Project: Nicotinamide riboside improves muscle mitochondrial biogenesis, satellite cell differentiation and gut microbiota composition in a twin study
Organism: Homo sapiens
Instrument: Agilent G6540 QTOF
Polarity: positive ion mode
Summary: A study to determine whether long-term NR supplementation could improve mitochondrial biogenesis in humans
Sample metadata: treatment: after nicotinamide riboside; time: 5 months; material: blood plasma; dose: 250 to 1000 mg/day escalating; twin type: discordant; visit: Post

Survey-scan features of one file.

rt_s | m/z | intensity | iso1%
372 | 453.398 | 5.5e2 | -
372 | 182.984 | 4.5e2 | -
372 | 378.321 | 4.2e2 | -
372 | 145.098 | 4.2e2 | -
373 | 122.054 | 7.8e2 | -
373 | 282.280 | 4.5e2 | -
373 | 435.321 | 7.4e2 | -
373 | 158.964 | 6.5e2 | -
374 | 317.055 | 6.3e2 | -
374 | 114.064 | 4.5e2 | -
375 | 663.454 | 1.3e3 | 65
375 | 229.201 | 5.1e2 | -
375 | 383.398 | 1.2e3 | -
375 | 162.077 | 7.7e2 | -
375 | 143.118 | 7.6e2 | -
375 | 322.285 | 5.9e2 | -
375 | 152.117 | 5.4e2 | -
375 | 428.338 | 4.6e2 | -
376 | 130.159 | 1.8e3 | -
376 | 527.437 | 4.6e2 | -
376 | 195.186 | 4.2e2 | -
376 | 289.294 | 4.9e2 | -
376 | 157.061 | 4.4e2 | -
376 | 281.195 | 3.8e2 | -
377 | 184.145 | 2.1e3 | -
377 | 469.394 | 5.1e2 | -
377 | 628.501 | 3.9e2 | -
378 | 359.091 | 1.3e3 | -
378 | 416.148 | 7.6e2 | -
378 | 409.371 | 5.4e2 | -
378 | 538.539 | 4.3e2 | -
378 | 363.308 | 4.3e2 | -
378 | 492.126 | 1.5e3 | 37
378 | 337.110 | 1.2e3 | -
378 | 331.092 | 1.2e3 | -
378 | 309.986 | 8.1e2 | -
378 | 266.220 | 4.5e2 | -
378 | 546.022 | 4.1e2 | -
379 | 342.062 | 2.2e3 | -
379 | 347.064 | 2.1e3 | -
